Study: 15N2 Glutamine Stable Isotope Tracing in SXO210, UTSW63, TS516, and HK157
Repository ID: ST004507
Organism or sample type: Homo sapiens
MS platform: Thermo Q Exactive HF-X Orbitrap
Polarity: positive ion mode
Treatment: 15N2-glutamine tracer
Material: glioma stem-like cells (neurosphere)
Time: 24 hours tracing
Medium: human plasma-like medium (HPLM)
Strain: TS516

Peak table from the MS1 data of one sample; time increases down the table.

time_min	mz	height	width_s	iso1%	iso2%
5.88	224.891	1.6e5	8	-	-
5.88	277.921	1.0e5	7	-	-
5.88	132.105	8.8e4	6	-	-
5.88	248.910	7.7e4	11	-	-
5.88	132.130	6.2e4	7	-	-
5.88	420.004	4.7e4	9	-	-
5.88	264.884	4.3e4	12	-	-
5.88	86.111	4.0e4	8	-	-
5.88	86.098	3.5e4	5	-	-
5.88	290.920	3.1e4	8	-	-
5.88	87.091	3.1e4	22	-	-
5.88	116.027	2.9e4	13	-	-
5.88	132.094	2.8e4	6	-	-
5.88	504.981	2.7e4	5	-	-
5.90	208.917	3.1e5	7	-	-
5.90	293.894	3.0e5	7	-	-
5.90	309.868	2.7e5	7	-	-
5.90	378.872	1.8e5	5	-	-
5.90	394.845	1.6e5	7	-	-
5.90	192.944	1.3e5	7	-	-
5.90	139.097	1.1e5	11	-	-
5.90	325.842	1.1e5	7	-	-
5.90	410.819	9.1e4	6	-	-
5.90	479.823	8.9e4	6	-	-
5.90	101.107	8.3e4	32	-	-
5.90	463.849	7.5e4	5	-	-
5.90	495.796	7.0e4	5	-	-
5.90	362.898	6.9e4	6	-	-
5.90	184.002	5.3e4	11	-	-
5.90	319.053	5.3e4	9	-	-
5.90	132.099	5.1e4	8	-	-
5.90	132.074	5.1e4	7	-	-
5.90	404.030	4.5e4	7	-	-
5.90	580.773	4.1e4	6	-	-
5.90	266.876	4.1e4	8	-	-
5.90	349.860	3.9e4	9	-	-
5.90	434.838	3.9e4	6	-	-
5.90	282.849	3.5e4	9	-	-
5.90	511.770	3.2e4	5	-	-
5.90	297.081	3.2e4	28	-	-
5.90	225.028	3.2e4	11	-	-
5.90	415.832	3.1e4	12	-	-
5.90	210.916	2.9e4	6	-	-
5.90	311.866	2.8e4	8	-	-
5.90	179.907	2.8e4	15	-	-
5.90	72.044	2.7e4	42	-	-
5.90	365.835	2.6e4	6	-	-
5.90	148.993	2.6e4	13	-	-
5.92	141.912	6.5e4	9	-	-
5.92	240.865	4.7e4	7	-	-
5.92	123.079	4.1e4	14	-	-
5.92	333.887	3.9e4	8	-	-
5.92	85.076	3.8e4	42	-	-
5.92	146.081	3.8e4	14	-	-
5.92	202.013	2.7e4	7	-	-
5.92	418.864	2.6e4	5	-	-
5.94	330.855	4.0e4	9	-	-
5.94	139.111	3.5e4	41	-	-
5.94	232.936	3.3e4	8	-	-
5.94	125.939	3.0e4	11	-	-
5.94	314.881	3.0e4	11	-	-
5.94	178.122	2.8e4	20	-	-
5.94	168.025	2.8e4	7	-	-
5.96	205.943	5.2e4	15	-	-
5.96	189.969	4.3e4	16	-	-
5.98	190.012	1.2e5	5	-	-
5.98	163.053	4.8e4	13	-	-
5.98	351.051	2.6e4	11	-	-
5.98	265.955	2.5e4	13	-	-
6.00	183.061	2.9e5	41	-	-
6.00	247.003	7.5e4	9	-	-
6.00	269.896	3.8e4	8	-	-
6.00	344.979	3.1e4	7	-	-
6.00	335.868	3.0e4	19	-	-
6.00	244.931	2.7e4	11	-	-
6.00	302.973	2.6e4	8	-	-
6.02	174.038	2.1e5	4	-	-
6.02	120.966	1.7e5	63	-	-
6.02	104.107	1.4e5	38	-	-
6.02	367.025	2.9e4	8	-	-
6.02	372.829	2.8e4	7	-	-
6.02	388.802	2.7e4	6	-	-
6.02	356.854	2.7e4	7	-	-
6.02	348.867	2.6e4	8	-	-
6.04	304.029	6.9e4	8	-	-
6.04	348.076	6.4e4	9	-	-
6.04	288.055	6.1e4	9	-	-
6.04	386.032	3.7e4	6	-	-
6.04	326.011	3.4e4	7	-	-
6.04	329.005	3.1e4	8	-	-
6.04	114.892	3.0e4	5	-	-
6.06	204.086	3.9e4	15	-	-
6.06	370.058	3.9e4	8	-	-
6.06	318.947	3.1e4	8	-	-
6.08	302.145	6.0e4	7	-	-
6.08	169.037	4.8e4	43	-	-
6.08	120.102	4.2e4	8	-	-
6.08	287.016	4.0e4	14	-	-
6.08	302.989	3.9e4	9	-	-
6.08	249.949	3.5e4	8	-	-
6.08	113.047	3.2e4	11	-	-
6.10	118.065	2.2e5	7	-	-
6.10	211.994	1.1e5	9	-	-
6.10	281.007	9.7e4	10	-	-
6.10	170.059	5.8e4	7	-	-
6.10	233.975	5.0e4	12	-	-
6.10	370.998	3.7e4	6	-	-
6.10	206.094	3.2e4	3	-	-
6.10	359.027	2.7e4	27	-	-
6.12	265.034	4.0e5	9	14	8
6.12	146.059	2.4e5	9	9	-
6.12	196.020	1.9e5	7	-	-
6.12	132.080	8.5e4	9	-	-
6.12	153.053	5.1e4	6	-	-
6.12	218.002	5.0e4	9	-	-
6.12	347.037	4.0e4	9	-	-
6.12	271.042	3.0e4	7	-	-
6.12	287.086	3.0e4	10	-	-
6.14	144.080	1.6e5	8	-	-
6.14	210.109	1.3e5	8	-	-
6.14	156.113	9.0e4	41	-	-
6.14	331.063	5.5e4	8	-	-
6.14	130.065	4.4e4	12	-	-
6.14	304.298	4.1e4	12	-	-
6.14	308.965	3.4e4	8	-	-
6.14	191.009	3.3e4	7	-	-
6.14	325.046	3.3e4	9	-	-
6.14	296.932	3.2e4	9	-	-
6.14	227.968	3.0e4	7	-	-
6.15	150.976	2.0e5	7	-	-
6.15	159.091	1.2e5	8	-	-
6.15	194.021	1.1e5	8	-	-
6.15	172.958	6.1e4	7	-	-
6.15	188.075	5.3e4	7	-	-
6.15	252.014	5.1e4	9	-	-
6.15	195.011	4.7e4	9	-	-
6.15	166.950	4.0e4	7	-	-
6.15	236.037	3.7e4	7	-	-
6.15	217.005	3.6e4	8	-	-
6.15	161.164	2.6e4	27	-	-
6.17	114.055	3.1e5	8	-	-
6.17	104.052	1.3e5	7	-	-
6.17	209.995	4.9e4	7	-	-
6.17	156.984	4.2e4	7	-	-
6.17	372.100	3.8e4	9	-	-
6.17	80.954	3.5e4	32	-	-
6.17	190.107	3.0e4	9	-	-
6.19	102.055	5.1e4	16	-	-
6.19	292.991	3.8e4	12	-	-
6.19	277.013	3.7e4	8	-	-
6.23	184.919	1.5e5	17	-	-
6.23	185.164	4.8e4	33	-	-
6.23	140.985	4.4e4	14	-	-
6.23	98.919	3.2e4	17	-	-
6.25	118.147	1.7e5	12	-	-
6.25	274.909	4.7e4	15	-	-
6.27	118.099	1.6e5	10	-	-
6.27	162.129	7.9e4	12	-	-
6.27	202.968	7.3e4	17	-	-
6.27	73.076	6.9e4	44	-	-
6.27	234.917	6.1e4	14	-	-
6.27	260.905	4.3e4	13	-	-
6.27	388.802	3.4e4	8	-	-
6.27	216.867	3.4e4	17	-	-
6.27	150.026	3.2e4	17	-	-
6.27	384.918	3.1e4	11	-	-
6.27	124.087	2.8e4	10	-	-
6.27	123.040	2.6e4	15	-	-
6.29	129.102	4.6e5	9	6	-
6.29	94.929	3.2e5	51	-	-
6.29	136.940	1.9e5	51	-	-
6.29	90.091	1.5e5	76	-	-
6.29	162.899	1.5e5	32	-	-
6.29	262.981	1.4e5	14	-	-
6.29	290.883	7.5e4	9	-	-
6.29	266.922	6.4e4	12	-	-
6.29	74.060	6.0e4	30	-	-
6.29	206.027	5.8e4	12	-	-
6.29	318.947	5.0e4	7	-	-
6.29	244.931	4.8e4	13	-	-
6.29	356.854	4.8e4	13	-	-
6.29	178.873	4.4e4	28	-	-
6.29	269.896	4.0e4	9	-	-
6.29	242.961	3.8e4	15	-	-
6.29	138.066	3.2e4	22	-	-
6.29	334.920	3.0e4	12	-	-
6.29	81.988	2.9e4	12	-	-
6.31	176.875	2.2e5	17	-	-
6.31	250.891	1.7e5	14	-	-
6.31	153.063	1.6e5	26	-	-
6.31	133.133	1.3e5	7	-	-
6.31	168.945	1.0e5	9	-	-
6.31	276.125	8.2e4	7	-	-
6.31	306.856	7.4e4	15	-	-
6.31	282.838	6.7e4	13	-	-
6.31	329.005	6.0e4	9	-	-
6.31	262.976	5.2e4	14	-	-
6.31	348.867	5.0e4	13	-	-
6.31	332.893	4.3e4	7	-	-
6.31	119.119	3.9e4	13	-	-
6.31	218.942	3.8e4	26	-	-
6.31	282.895	3.7e4	14	-	-
6.31	322.831	3.7e4	14	-	-
6.31	185.021	3.6e4	30	-	-
6.31	114.893	3.1e4	17	-	-
6.31	351.842	3.1e4	15	-	-
6.31	268.863	3.0e4	11	-	-
6.33	194.117	2.6e5	52	8	-
6.33	222.004	1.7e5	19	-	-
6.33	266.864	1.7e5	16	-	-
6.33	247.003	1.3e5	14	17	-
6.33	278.954	9.1e4	15	-	-
6.33	186.995	8.6e4	19	-	-
6.33	375.097	7.0e4	9	-	-
6.33	344.979	4.9e4	9	-	-
6.33	142.034	4.9e4	17	-	-
6.33	391.070	4.4e4	9	-	-
6.33	360.955	3.5e4	14	-	-
6.33	335.868	3.4e4	8	-	-
6.33	302.915	3.3e4	8	-	-
6.33	225.042	3.1e4	26	-	-
6.33	298.869	2.9e4	14	-	-
6.33	230.247	2.9e4	9	-	-
6.33	144.895	2.6e4	13	-	-
6.35	353.115	3.2e5	9	20	-
6.35	130.086	1.3e5	8	-	-
6.35	84.081	6.7e4	14	-	-
6.35	372.828	5.3e4	13	-	-
6.35	118.132	5.1e4	9	-	-
6.35	101.115	4.2e4	13	-	-
6.35	207.017	3.7e4	14	-	-
6.35	397.079	3.6e4	6	-	-
6.35	162.076	3.4e4	24	-	-
6.35	138.938	3.3e4	14	-	-
6.35	368.941	3.0e4	12	-	-
6.35	285.870	2.7e4	12	-	-
6.37	118.130	6.5e4	12	-	-
6.37	316.079	4.1e4	16	-	-
6.37	160.042	3.6e4	7	-	-
6.37	179.063	3.1e4	11	-	-
6.37	146.165	3.1e4	19	-	-
6.37	245.936	2.8e4	15	-	-
6.39	177.987	9.5e4	10	-	-
6.39	309.125	7.1e4	8	-	-
6.39	120.065	2.8e4	8	-	-
6.41	162.013	1.9e5	8	-	-
6.43	163.053	1.0e5	13	-	-
6.43	344.035	7.3e4	13	-	-
6.43	146.018	4.0e4	11	-	-
6.43	193.961	3.8e4	6	-	-
6.45	116.093	3.5e5	5	-	-
6.45	149.023	2.5e5	200	-	-
6.47	284.097	4.4e5	10	15	-
6.47	328.062	1.5e5	9	-	-
6.47	430.087	1.4e5	38	-	-
6.47	70.066	1.0e5	9	-	-
6.47	112.978	7.6e4	28	-	-
6.47	220.042	6.9e4	9	-	-
6.47	199.998	3.9e4	19	-	-
6.48	269.017	4.8e5	8	-	-
6.48	224.846	2.0e5	8	-	-
6.48	277.046	1.4e5	6	-	-
6.48	162.049	1.3e5	9	-	-
6.48	118.110	1.3e5	9	-	-
6.48	255.064	1.1e5	6	-	-
6.48	371.121	9.6e4	7	-	-
6.48	233.966	7.0e4	3	-	-
6.48	98.060	6.7e4	9	-	-
6.48	178.024	6.4e4	8	-	-
6.48	300.859	6.4e4	10	-	-
6.48	281.972	6.2e4	8	-	-
6.48	96.927	5.4e4	34	-	-
6.48	77.622	5.0e4	10	-	-
6.48	106.086	5.0e4	12	-	-
6.48	77.577	4.1e4	15	-	-
6.48	235.079	3.9e4	13	-	-
6.50	118.084	3.8e5	8	-	-
6.50	191.982	3.0e5	7	-	-
6.50	214.037	2.0e5	5	-	-
6.50	313.052	1.6e5	7	-	-
6.50	118.062	1.3e5	7	-	-
6.50	337.071	1.3e5	7	-	-
6.50	161.037	1.1e5	7	-	-
6.50	98.975	1.1e5	15	-	-
6.50	157.097	9.5e4	6	-	-
6.50	242.037	9.0e4	8	-	-
6.50	166.054	8.1e4	10	-	-
6.50	323.051	7.0e4	8	-	-
6.50	239.087	6.9e4	7	-	-
6.50	310.106	6.3e4	5	-	-
6.50	95.085	6.2e4	10	-	-
6.50	258.010	6.0e4	10	-	-
6.50	337.938	5.6e4	10	-	-
6.50	115.095	4.9e4	12	-	-
6.52	297.078	3.3e5	6	-	-
6.52	71.068	2.5e5	7	-	-
6.52	216.000	2.3e5	9	-	-
6.52	138.052	2.0e5	6	-	-
6.52	80.049	1.9e5	10	-	-
6.52	210.079	1.1e5	5	-	-
6.52	115.743	1.0e5	8	-	-
6.52	214.090	9.7e4	24	-	-
6.52	73.084	9.2e4	9	-	-
6.52	270.147	6.3e4	10	-	-
6.52	265.997	6.3e4	8	-	-
6.52	198.061	5.5e4	9	-	-
6.52	115.086	5.2e4	12	-	-
6.52	110.071	5.2e4	7	-	-
6.54	198.087	2.4e5	8	-	-
6.54	224.843	1.5e5	12	-	-
6.54	200.026	1.2e5	10	-	-
6.54	186.123	7.1e4	13	-	-
6.54	321.964	6.8e4	10	-	-
6.54	97.076	6.2e4	20	-	-
6.54	252.170	5.9e4	12	-	-
6.54	231.974	5.8e4	10	-	-
6.54	82.945	3.3e4	33	-	-
6.56	114.055	4.7e4	24	-	-
6.58	166.107	2.1e5	22	-	-
6.58	241.153	1.7e5	7	-	-
6.58	354.168	7.0e4	5	-	-
6.58	211.969	4.4e4	6	-	-
6.58	146.165	4.4e4	14	-	-
6.58	448.117	4.4e4	10	-	-
6.58	688.153	3.9e4	5	-	-
6.60	88.050	1.9e5	14	-	-
6.62	208.117	3.6e4	8	-	-
6.64	239.038	9.9e4	5	-	-
6.64	157.108	4.5e4	15	-	-
6.64	140.985	3.9e4	8	-	-
6.64	341.027	3.5e4	8	-	-
6.64	467.100	3.4e4	7	-	-
6.66	302.113	1.1e5	8	-	-
6.66	317.015	6.3e4	9	-	-
6.66	240.102	5.3e4	9	-	-
6.66	368.046	5.2e4	10	-	-
6.66	125.107	4.8e4	10	-	-
6.66	472.174	4.7e4	8	-	-
6.66	243.094	4.7e4	10	-	-
6.66	581.104	4.6e4	6	-	-
6.66	204.086	4.5e4	8	-	-
6.66	193.118	4.4e4	9	-	-
6.66	207.017	3.1e4	12	-	-
6.66	358.998	2.7e4	6	-	-
6.68	315.016	4.0e5	7	-	-
6.68	499.185	3.4e5	7	17	9
6.68	521.166	1.9e5	8	31	-
6.68	543.148	1.9e5	7	19	-
6.68	477.203	1.8e5	7	-	-
6.68	559.122	1.8e5	7	21	-
6.68	321.024	1.1e5	9	-	-
6.68	537.141	1.1e5	7	-	-
6.68	365.072	1.0e5	10	-	-
6.68	184.144	8.3e4	9	-	-
6.68	384.020	8.1e4	10	-	-
6.68	298.153	7.6e4	6	-	-
6.68	575.096	7.2e4	5	-	-
6.68	389.033	6.2e4	10	-	-
6.68	442.961	4.4e4	12	-	-
6.68	494.156	3.5e4	9	-	-
6.68	378.983	2.8e4	8	-	-
6.70	336.998	9.3e4	9	-	-
6.70	381.045	9.1e4	8	-	-
6.70	318.078	9.0e4	9	-	-
6.70	229.154	8.1e4	8	-	-
6.70	339.035	7.8e4	8	-	-
6.70	405.006	7.6e4	8	-	-
6.70	131.129	7.3e4	12	-	-
6.70	420.980	7.2e4	9	-	-
6.70	185.058	6.0e4	19	-	-
6.70	343.077	5.1e4	9	-	-
6.70	399.994	4.8e4	9	-	-
6.70	357.001	4.7e4	9	-	-
6.70	302.101	4.5e4	5	-	-
6.70	199.998	4.2e4	15	-	-
6.70	426.989	4.0e4	9	-	-
6.70	393.171	3.1e4	7	-	-
6.70	324.095	2.8e4	7	-	-
6.72	79.989	2.3e5	84	-	-
6.72	158.153	1.9e5	10	-	-
6.72	359.055	1.1e5	9	-	-
6.72	182.031	1.0e5	9	-	-
6.72	323.061	9.3e4	9	-	-
6.72	94.045	8.4e4	17	-	-
6.72	166.086	4.2e4	15	-	-
6.72	375.029	4.2e4	8	-	-
6.72	411.015	3.0e4	7	-	-
6.72	220.970	2.9e4	7	-	-
6.72	322.076	2.8e4	12	-	-
6.74	183.061	4.7e5	19	-	-
6.74	143.117	5.0e4	16	-	-
6.74	131.117	3.2e4	12	-	-
6.76	199.038	3.3e5	22	-	-
6.76	136.940	1.6e5	10	-	-
6.76	154.004	1.3e5	14	-	-
6.76	262.976	1.1e5	10	-	-
6.76	234.917	6.4e4	16	-	-
6.76	260.905	5.9e4	15	-	-
6.76	218.942	3.9e4	8	-	-
6.76	356.855	3.2e4	15	-	-
